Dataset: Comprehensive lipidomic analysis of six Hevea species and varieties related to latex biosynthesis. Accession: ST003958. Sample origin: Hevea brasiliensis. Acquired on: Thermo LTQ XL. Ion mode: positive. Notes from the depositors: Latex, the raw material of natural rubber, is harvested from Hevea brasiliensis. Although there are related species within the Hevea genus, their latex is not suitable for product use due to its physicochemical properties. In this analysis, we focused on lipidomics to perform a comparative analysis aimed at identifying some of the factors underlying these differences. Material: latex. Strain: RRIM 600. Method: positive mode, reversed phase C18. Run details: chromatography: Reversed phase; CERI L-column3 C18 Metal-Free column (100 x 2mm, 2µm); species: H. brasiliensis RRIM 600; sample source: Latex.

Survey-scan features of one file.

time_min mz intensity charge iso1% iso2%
28.47 1257.1 1.7e4 - - -
28.47 976.3 7.1e3 - - -
28.53 950.8 1.4e5 1 73 26
28.53 807.2 2.3e4 - - -
28.53 880.8 2.2e4 1 70 -
28.53 934.9 1.0e4 - - -
28.53 1496.2 1.0e4 - - -
28.53 964.9 7.7e3 - - -
28.53 281.1 6.6e3 - - -
28.60 906.8 2.6e4 1 73 -
28.67 791.2 3.9e4 - - -
28.67 894.8 7.9e3 - - -
28.73 1295.1 6.7e4 1 102 -
28.73 1003.3 2.6e4 1 99 -
28.73 1323.2 1.4e4 1 129 -
28.73 1260.7 1.3e4 - - -
28.73 1011.5 1.3e4 - - -
28.73 687.2 6.7e3 - - -
28.80 1297.9 1.1e4 1 86 -
28.80 445.1 7.9e3 - - -
28.80 1497.1 7.0e3 - - -
28.87 1298.2 7.0e4 1 50 -
28.87 978.9 6.8e4 1 72 26
28.87 908.9 2.0e4 1 51 -
28.87 497.2 1.5e4 - - -
28.87 1334.4 1.4e4 - - -
28.87 1335.9 1.4e4 - - -
28.87 762.3 1.3e4 - - -
28.87 371.1 1.2e4 - - -
28.87 928.2 1.1e4 - - -
28.87 331.2 8.8e3 - - -
28.87 281.1 7.8e3 - - -
28.87 885.3 7.5e3 - - -
28.93 1003.3 3.4e4 - - -
28.93 1372.4 1.7e4 - - -
28.93 1372.9 1.6e4 - - -
28.93 1434.9 1.4e4 - - -
28.93 745.3 1.3e4 - - -
28.93 1273.4 1.2e4 - - -
28.93 685.6 1.1e4 - - -
28.93 934.9 8.5e3 - - -
29.00 1409.4 2.0e4 1 97 -
29.00 1010.5 1.8e4 - - -
29.00 1471.4 1.3e4 - - -
29.00 1408.4 1.2e4 - - -
29.00 1471.9 9.8e3 - - -
29.07 1363.2 6.8e4 1 94 -
29.07 1446.4 2.3e4 1 78 -
29.07 1447.9 1.8e4 - - -
29.07 1545.9 1.7e4 - - -
29.07 1079.3 1.5e4 1 82 -
29.07 1408.9 1.4e4 1 103 -
29.07 1544.4 1.3e4 1 132 -
29.07 1348.4 1.2e4 - - -
29.07 1507.9 1.1e4 - - -
29.07 223.1 7.7e3 - - -
29.14 1032.9 2.3e4 1 87 -
29.14 1483.4 2.0e4 - - -
29.14 1101.0 2.0e4 - - -
29.14 1483.9 1.9e4 - - -
29.14 1583.0 1.6e4 - - -
29.14 1393.2 1.5e4 1 131 -
29.14 936.9 1.3e4 1 78 -
29.14 497.2 1.3e4 - - -
29.14 1383.4 1.1e4 1 130 -
29.20 1006.9 6.1e4 1 84 -
29.20 1034.9 2.7e4 - - -
29.20 1520.9 2.4e4 - - -
29.20 1520.4 2.3e4 1 96 -
29.20 1421.4 1.9e4 - - -
29.20 1519.9 1.5e4 - - -
29.20 1582.5 1.2e4 1 118 -
29.20 1420.4 1.2e4 - - -
29.20 1522.9 1.1e4 - - -
29.20 349.2 8.4e3 - - -
29.27 1557.9 2.2e4 1 56 -
29.27 1557.4 2.0e4 1 88 -
29.27 1457.4 1.7e4 - - -
29.27 927.2 1.6e4 - - -
29.27 1459.4 1.6e4 - - -
29.27 1458.9 1.4e4 - - -
29.27 950.9 9.1e3 - - -
29.27 596.2 6.8e3 - - -
29.34 1594.0 2.2e4 1 123 -
29.34 1594.5 1.9e4 1 98 -
29.34 663.5 1.3e4 1 55 -
29.34 1498.0 9.8e3 - - -
29.34 1494.4 9.7e3 - - -
29.34 1395.9 7.7e3 - - -
29.34 1592.9 6.5e3 - - -
29.41 1431.3 3.8e4 1 110 -
29.41 883.3 2.9e4 1 68 -
29.41 1569.9 2.5e4 1 57 26
29.41 1533.4 2.4e4 1 55 -
29.41 1531.9 2.2e4 1 110 -
29.41 1568.4 1.3e4 1 126 -
29.41 964.9 9.3e3 - - -
29.47 1035.9 2.7e4 - - -
29.47 1169.1 2.6e4 - - -
29.47 1544.9 1.2e4 - - -
29.47 1463.4 1.2e4 - - -
29.47 341.1 9.7e3 - - -
29.47 1507.4 9.7e3 - - -
29.47 1461.3 8.2e3 - - -
29.54 1537.4 1.3e4 - - -
29.54 716.2 1.2e4 - - -
29.54 1545.4 8.2e3 - - -
29.54 249.1 7.6e3 - - -
29.61 1536.9 9.9e3 - - -
29.61 1129.9 9.5e3 - - -
29.61 790.4 7.7e3 - - -
29.67 1081.3 7.4e3 - - -
29.74 1499.3 2.1e4 1 126 -
29.81 371.1 1.2e4 - - -
29.81 503.1 7.2e3 - - -
29.87 1237.1 1.1e4 - - -
29.94 1259.6 1.4e4 1 34 -
30.01 1249.2 1.1e4 1 90 -
30.01 975.3 1.0e4 1 49 -
30.01 1247.1 6.6e3 - - -
30.08 1568.4 1.6e4 - - -
30.08 497.2 1.5e4 - - -
30.14 697.2 1.8e4 - - -
30.21 792.2 1.8e4 - - -
30.28 355.1 1.1e4 - - -
30.48 1258.5 1.1e4 - - -
30.48 1011.5 9.9e3 1 51 -
30.48 1005.3 8.1e3 - - -
30.75 341.1 7.0e3 - - -
30.88 705.6 7.9e3 - - -
30.88 813.2 7.8e3 - - -
30.97 715.2 8.2e3 - - -
31.01 519.2 1.1e4 - - -
31.01 905.2 6.7e3 - - -
31.02 790.4 7.1e3 - - -
31.13 519.2 9.4e3 - - -
31.15 468.8 2.3e4 - - -
31.15 408.8 8.8e3 - - -
31.15 513.8 8.7e3 - - -
31.15 573.9 8.0e3 - - -
31.19 663.5 2.4e4 1 42 -
31.56 468.8 1.6e5 1 12 -
31.56 408.8 7.3e4 1 8 -
31.56 513.8 6.1e4 - - -
31.56 481.9 3.6e4 - - -
31.56 359.8 3.6e4 1 12 -
31.56 573.9 3.2e4 - - -
31.56 466.8 3.2e4 - - -
31.56 449.8 2.9e4 - - -
31.56 363.8 2.6e4 - - -
31.56 494.8 1.5e4 - - -
31.56 378.9 1.2e4 - - -
31.56 587.9 1.0e4 - - -
31.56 330.8 9.8e3 - - -
31.56 630.8 9.0e3 - - -
31.65 404.8 1.3e4 - - -
31.84 468.8 1.5e4 - - -
31.89 468.8 1.3e4 - - -
31.99 355.1 7.8e3 - - -
32.60 355.1 6.7e3 - - -
33.78 355.1 7.4e3 - - -
